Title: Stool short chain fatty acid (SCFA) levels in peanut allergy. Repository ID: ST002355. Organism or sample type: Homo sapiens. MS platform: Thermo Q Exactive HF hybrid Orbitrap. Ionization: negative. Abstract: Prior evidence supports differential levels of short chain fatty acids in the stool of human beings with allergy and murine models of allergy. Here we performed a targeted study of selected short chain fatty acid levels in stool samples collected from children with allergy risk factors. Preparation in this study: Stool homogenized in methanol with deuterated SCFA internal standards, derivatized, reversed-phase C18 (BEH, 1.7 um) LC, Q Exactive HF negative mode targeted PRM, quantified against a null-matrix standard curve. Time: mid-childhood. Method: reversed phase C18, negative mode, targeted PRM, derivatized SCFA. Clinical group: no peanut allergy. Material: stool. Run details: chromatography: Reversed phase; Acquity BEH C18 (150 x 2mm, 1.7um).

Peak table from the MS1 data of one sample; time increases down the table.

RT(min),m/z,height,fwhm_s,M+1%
4.97,339.912,8.6e3,6,-
4.97,481.877,7.1e3,4,-
4.97,289.891,6.0e3,2,-
4.97,433.837,5.8e3,12,-
4.97,303.932,7.2e3,4,-
4.97,292.871,6.2e3,4,-
4.97,237.956,6.1e3,5,-
4.97,207.976,5.6e3,5,-
4.97,264.873,5.5e3,2,-
4.97,390.893,5.1e3,2,-
4.98,270.056,7.7e3,3,-
4.98,195.907,5.4e3,2,-
4.98,228.994,4.7e3,3,-
4.98,333.878,5.2e3,3,-
4.99,295.906,6.4e3,10,-
4.99,284.955,5.4e3,2,-
4.99,324.909,4.7e3,2,-
4.99,222.886,7.7e3,12,-
4.99,174.887,5.3e3,3,-
5.00,194.966,6.2e3,4,-
5.00,445.832,6.1e3,2,-
5.00,353.857,6.0e3,3,-
5.00,213.887,5.8e3,3,-
5.00,441.894,5.5e3,11,-
5.00,366.931,8.1e3,6,-
5.00,166.014,7.8e3,5,-
5.00,300.920,5.9e3,2,-
5.00,278.854,4.9e3,3,-
5.00,256.937,4.9e3,3,-
5.01,317.893,6.7e3,3,-
5.01,384.863,5.6e3,3,-
5.01,303.933,5.3e3,1,-
5.01,165.930,5.8e3,3,-
5.01,365.890,1.4e4,47,-
5.01,180.930,8.6e3,1,-
5.01,360.106,8.0e3,6,-
5.01,189.053,6.6e3,28,-
5.01,387.877,5.9e3,2,-
5.01,261.920,5.4e3,2,-
5.01,201.895,5.2e3,2,-
5.01,211.908,4.9e3,2,-
5.01,207.976,4.8e3,2,-
5.02,489.872,8.2e3,34,-
5.02,168.906,8.1e3,10,-
5.02,434.874,7.0e3,6,-
5.02,294.915,6.3e3,17,-
5.02,192.932,6.1e3,2,-
5.02,174.933,5.9e3,6,-
5.02,230.766,5.6e3,8,-
5.02,240.925,5.6e3,2,-
5.02,295.906,5.5e3,8,-
5.02,195.060,4.9e3,5,-
5.02,308.908,7.7e3,10,-
5.02,163.039,7.0e3,10,-
5.02,400.910,6.9e3,14,-
5.02,300.932,6.8e3,14,-
5.02,289.095,6.8e3,3,-
5.02,301.878,4.8e3,8,-
5.03,164.895,7.5e3,34,-
5.03,386.121,5.7e3,2,-
5.03,271.925,7.5e3,3,-
5.03,249.905,7.0e3,18,-
5.03,316.897,6.7e3,2,-
5.03,265.928,5.7e3,4,-
5.03,297.828,4.9e3,2,-
5.04,395.962,6.8e3,6,-
5.04,281.855,5.2e3,4,-
5.04,456.880,5.1e3,10,-
5.04,460.858,5.1e3,3,-
5.04,308.913,5.1e3,3,-
5.04,250.916,4.8e3,4,-
5.04,248.910,4.6e3,3,-
5.04,244.960,6.0e3,6,-
5.04,422.946,5.5e3,4,-
5.04,185.043,4.9e3,3,-
5.04,264.929,4.8e3,6,-
5.05,255.922,9.6e3,71,-
5.05,290.874,6.3e3,13,-
5.05,271.902,6.1e3,9,-
5.05,186.934,5.3e3,5,-
5.05,216.937,5.3e3,8,-
5.05,254.927,7.6e3,16,-
5.05,230.900,7.1e3,18,-
5.05,160.915,5.4e3,4,-
5.05,177.952,4.8e3,3,-
5.06,287.913,6.2e3,7,-
5.06,226.911,5.8e3,8,-
5.06,207.976,5.7e3,3,-
5.06,199.899,1.5e4,2,-
5.06,207.985,8.1e3,19,-
5.06,158.892,7.5e3,34,-
5.06,180.813,7.4e3,3,-
5.06,274.961,6.5e3,8,-
5.06,288.915,5.9e3,5,-
5.06,272.945,5.8e3,7,-
5.07,174.997,2.4e4,10,-
5.07,235.991,1.6e4,10,-
5.07,181.016,1.2e4,11,-
5.07,240.903,6.6e3,5,-
5.07,225.062,6.3e3,7,-
5.07,154.946,5.8e3,7,-
5.07,231.871,5.0e3,2,-
5.07,223.092,5.0e3,7,-
5.07,174.913,1.7e4,4,-
5.07,166.014,7.8e3,7,-
5.07,334.881,6.4e3,8,-
5.07,226.900,6.3e3,5,-
5.07,192.932,6.2e3,2,-
5.07,227.967,5.8e3,9,-
5.07,445.832,5.8e3,6,-
5.08,427.148,1.4e4,3,-
5.08,165.019,1.2e4,93,-
5.08,481.878,5.8e3,6,-
5.08,324.909,5.4e3,6,-
5.08,256.937,5.1e3,2,-
5.08,419.889,4.8e3,3,-
5.08,317.893,6.4e3,6,-
5.08,204.937,5.1e3,6,-
5.08,366.870,4.8e3,5,-
5.09,259.920,5.8e3,7,-
5.09,390.893,5.4e3,1,-
5.09,190.904,5.4e3,14,-
5.09,380.924,5.1e3,2,-
5.09,300.920,6.9e3,6,-
5.09,289.891,4.6e3,3,-
5.11,323.100,9.4e3,3,-
5.11,384.863,6.2e3,3,-
5.11,460.858,5.1e3,4,-
5.11,184.950,4.6e3,3,-
5.12,277.907,6.2e3,5,-
5.12,189.889,6.0e3,16,-
5.12,337.895,5.7e3,6,-
5.12,199.921,5.3e3,9,-
5.12,199.899,1.6e4,11,-
5.12,250.884,5.8e3,6,-
5.12,162.982,5.6e3,5,-
5.12,153.030,5.1e3,1,-
5.12,414.891,4.9e3,10,-
5.13,209.929,5.3e3,3,-
5.13,213.888,4.6e3,2,-
5.13,259.920,6.2e3,6,-
5.13,292.871,5.7e3,10,-
5.13,339.912,1.0e4,4,-
5.13,183.913,7.6e3,6,-
5.13,171.941,6.6e3,13,-
5.13,215.926,6.2e3,13,-
5.13,300.933,5.9e3,2,-
5.14,155.046,8.0e3,6,-
5.14,303.933,7.2e3,9,-
5.14,226.901,6.2e3,10,-
5.14,174.887,6.0e3,7,-
5.14,314.875,5.8e3,3,-
5.14,281.855,5.2e3,2,-
5.14,320.892,4.7e3,2,-
5.14,296.891,7.4e3,35,-
5.14,236.912,6.2e3,29,-
5.14,155.071,6.1e3,10,-
5.14,196.944,6.1e3,15,-
5.15,235.991,1.7e4,12,-
5.15,423.844,6.0e3,8,-
5.15,240.903,5.9e3,2,-
5.15,180.812,7.5e3,3,-
5.15,369.922,7.5e3,24,-
5.15,363.889,6.9e3,18,-
5.15,231.956,5.4e3,8,-
5.15,354.896,5.0e3,2,-
5.15,390.893,4.9e3,3,-
5.16,283.955,5.8e3,12,-
5.16,383.852,5.3e3,4,-
5.16,366.888,7.9e3,30,-
5.16,237.898,7.8e3,21,-
5.16,166.014,7.5e3,2,-
5.16,365.004,6.8e3,2,-
5.16,271.902,6.0e3,6,-
5.16,353.858,5.6e3,2,-
5.16,363.965,5.5e3,4,-
5.16,188.949,5.2e3,2,-
5.16,264.873,4.8e3,2,-
5.17,361.047,1.8e4,3,-
5.17,323.035,1.2e4,4,-
5.17,389.941,7.2e3,3,-
5.17,364.973,6.6e3,4,-
5.17,363.004,6.0e3,3,-
5.17,361.981,5.6e3,2,-
5.17,377.072,2.5e4,4,-
5.17,461.025,2.3e4,3,-
5.17,361.968,2.2e4,5,-
5.17,467.042,1.9e4,3,-
5.17,348.057,1.5e4,4,-
5.17,387.944,8.5e3,5,-
5.17,309.880,7.6e3,2,-
5.17,240.925,6.5e3,6,-
5.17,344.980,5.8e3,23,-
5.17,383.029,5.5e3,1,-
5.17,430.991,5.5e3,2,-
5.17,244.961,5.4e3,3,-
5.17,377.858,8.4e3,24,-
5.17,278.972,6.8e3,2,-
5.17,186.888,6.1e3,4,-
5.17,332.933,6.0e3,24,-
5.17,216.937,5.3e3,1,-
5.17,209.929,4.7e3,4,-
5.18,397.973,1.3e4,5,-
5.18,300.932,7.1e3,14,-
5.18,168.905,6.8e3,5,-
5.18,317.893,5.8e3,3,-
5.18,367.043,5.6e3,2,-
5.18,211.908,5.3e3,5,-
5.18,416.045,5.3e3,2,-
5.18,311.852,5.1e3,4,-
5.18,475.990,2.1e4,4,-
5.18,389.026,1.3e4,3,-
5.18,385.869,4.6e3,3,-
5.19,174.934,6.3e3,8,-
5.19,198.922,5.5e3,3,-
5.19,177.952,4.8e3,1,-
5.19,447.910,6.3e3,15,-
5.20,174.996,2.5e4,15,-
5.20,436.878,1.5e4,57,-
5.20,166.014,9.0e3,3,-
5.20,243.011,7.3e3,34,-
5.20,295.906,6.5e3,2,-
5.20,475.861,5.7e3,9,-
5.20,250.884,5.7e3,19,-
5.20,160.915,5.3e3,13,-
5.20,488.895,4.7e3,6,-
5.20,207.984,7.6e3,11,-
5.20,222.886,7.6e3,31,-
5.20,231.956,7.3e3,13,-
5.20,318.875,6.0e3,3,-
5.20,186.934,5.0e3,3,-
5.21,263.890,6.3e3,6,-
5.21,162.982,6.3e3,4,-
5.21,423.844,6.1e3,11,-
5.21,355.862,5.2e3,2,-
5.21,249.031,5.1e3,14,-
5.21,180.813,8.9e3,13,-
5.21,187.934,8.5e3,44,-
5.21,277.907,4.6e3,2,-
5.21,282.880,5.7e3,8,-
5.21,319.890,4.8e3,3,-
5.22,227.967,6.4e3,8,-
5.22,481.877,5.8e3,10,-
5.22,189.870,5.2e3,5,-
5.22,214.949,5.1e3,5,-
5.22,270.949,5.0e3,2,-
5.22,209.919,8.5e3,14,-
5.22,464.879,7.0e3,13,-
5.22,354.896,7.0e3,10,-
5.22,154.946,5.7e3,5,-
5.22,240.903,5.1e3,4,-
5.22,296.883,4.9e3,2,-
5.22,198.885,4.9e3,4,-
5.22,308.913,4.7e3,3,-
5.23,230.900,6.5e3,30,-
5.23,292.871,5.8e3,2,-
5.23,333.878,4.5e3,6,-
5.23,191.107,6.6e3,19,-
5.23,390.893,4.7e3,9,-
5.24,184.889,8.6e3,9,-
5.24,334.881,6.1e3,8,-
5.24,264.910,5.8e3,3,-
5.24,216.937,5.2e3,8,-
5.24,333.896,8.6e3,23,-
5.24,395.962,6.6e3,6,-
5.25,234.762,5.5e3,2,-
5.25,169.086,7.3e3,3,-
5.25,290.950,4.8e3,5,-
5.25,180.813,8.7e3,12,-
5.25,259.920,6.5e3,2,-
5.25,207.051,6.4e3,29,-
5.25,401.883,5.0e3,2,-
5.26,492.807,7.3e3,15,-
5.26,271.902,5.8e3,5,-
5.26,284.955,5.7e3,2,-
5.26,244.960,5.6e3,15,-
5.26,324.909,5.5e3,8,-
5.26,185.043,5.0e3,4,-
5.26,199.921,4.7e3,3,-
5.27,207.976,5.8e3,16,-
5.28,282.074,6.5e3,2,-
5.28,274.961,5.4e3,16,-
5.28,326.855,5.7e3,4,-
5.29,163.039,5.8e3,4,-
5.29,295.906,5.2e3,5,-
5.29,323.910,7.7e3,28,-
5.30,166.014,7.8e3,2,-
5.30,254.927,5.9e3,8,-
5.30,482.813,5.6e3,16,-
5.30,237.956,4.8e3,10,-
5.30,420.154,5.9e3,2,-
5.30,284.955,5.4e3,3,-
5.30,395.962,5.3e3,3,-
5.30,214.949,4.7e3,4,-
5.31,292.871,5.6e3,3,-
5.31,234.762,5.4e3,2,-
5.31,166.014,7.7e3,1,-
5.31,324.943,6.3e3,22,-
5.31,256.937,5.3e3,5,-
5.31,356.925,4.8e3,9,-
5.32,168.923,1.0e4,64,-
5.32,155.046,5.6e3,8,-
5.32,482.879,5.3e3,3,-
5.32,189.870,4.6e3,3,-
5.32,294.915,7.1e3,15,-
5.32,414.891,5.4e3,2,-
5.32,418.847,5.2e3,4,-
5.33,199.899,1.4e4,5,-
5.33,186.934,5.8e3,5,-
5.33,219.863,5.0e3,6,-
5.33,205.108,4.5e3,3,-
5.34,308.908,6.0e3,13,-
5.34,422.946,5.6e3,6,-
5.34,380.924,4.9e3,2,-
5.34,327.860,4.5e3,4,-
5.34,166.014,8.6e3,2,-
5.34,453.856,5.4e3,3,-
5.34,182.810,5.1e3,3,-
5.34,310.858,5.0e3,2,-
5.34,254.927,4.8e3,2,-
5.34,197.043,4.8e3,2,-
5.35,215.010,2.6e4,1,-
5.35,174.914,2.5e4,15,-
5.35,443.832,7.7e3,30,-
5.35,309.880,6.6e3,16,-
5.35,264.910,6.0e3,3,-
5.35,199.921,5.8e3,10,-
5.35,169.086,5.4e3,4,-
5.35,433.837,5.5e3,5,-
5.35,434.874,5.5e3,11,-
5.35,263.890,4.9e3,5,-
5.35,248.891,4.8e3,13,-
5.35,325.907,5.9e3,3,-
5.35,270.949,4.7e3,8,-
5.35,320.892,4.6e3,6,-
5.36,420.274,1.1e4,3,-
5.36,254.942,6.4e3,25,-
5.36,328.090,5.4e3,2,-
5.36,268.114,2.1e4,4,-
5.36,385.940,7.8e3,42,-
5.36,226.900,6.5e3,4,-
5.36,240.903,5.3e3,3,-
5.36,227.967,4.9e3,2,-
5.37,384.863,7.2e3,24,-
5.37,276.923,6.9e3,18,-
5.37,168.002,6.5e3,17,-
5.37,336.891,5.1e3,3,-
5.37,265.095,1.8e4,4,-
5.37,199.899,1.3e4,4,-
5.37,166.014,7.1e3,2,-
5.37,272.945,6.8e3,12,-
5.37,177.952,5.6e3,2,-
5.37,331.109,5.3e3,2,-
5.37,298.888,5.0e3,6,-
5.37,237.898,4.7e3,8,-
5.38,181.017,8.3e3,5,-
5.38,165.930,5.6e3,8,-
5.38,475.861,5.2e3,3,-
5.38,250.916,5.1e3,2,-
5.39,271.925,5.8e3,6,-
5.39,183.913,7.6e3,11,-
5.39,271.902,6.1e3,5,-
5.39,166.014,7.4e3,1,-
5.39,226.111,6.0e3,2,-
5.39,324.909,6.0e3,9,-
5.39,222.920,5.4e3,5,-
5.39,230.766,4.7e3,5,-
5.40,181.016,1.1e4,2,-
5.40,204.937,6.0e3,9,-
5.40,216.937,5.4e3,18,-
5.40,393.850,5.0e3,3,-
5.40,192.890,4.9e3,4,-
5.40,174.997,2.4e4,5,-
5.40,235.991,1.3e4,5,-
5.40,180.812,9.4e3,14,-
5.40,296.891,8.4e3,19,-
5.40,168.905,6.9e3,14,-
5.40,207.985,6.7e3,5,-
5.40,243.012,6.4e3,4,-
5.40,192.932,5.7e3,20,-
5.40,249.031,5.3e3,12,-
5.40,481.878,5.1e3,8,-
5.40,483.855,4.6e3,7,-
5.41,199.899,1.4e4,2,-
5.41,288.915,5.5e3,13,-
5.41,282.880,5.2e3,6,-
5.41,162.982,4.7e3,2,-
5.41,264.910,4.7e3,3,-
5.41,240.903,6.2e3,3,-
5.41,276.980,4.9e3,6,-
5.42,281.855,5.7e3,8,-
5.42,441.893,5.4e3,3,-
5.42,155.873,7.0e3,33,-
5.42,422.946,5.6e3,4,-
5.42,226.901,5.2e3,6,-
5.42,435.895,5.0e3,4,-
5.42,283.955,4.7e3,5,-
5.43,199.899,1.2e4,1,-
5.43,303.932,5.1e3,4,-
5.43,254.927,5.1e3,3,-
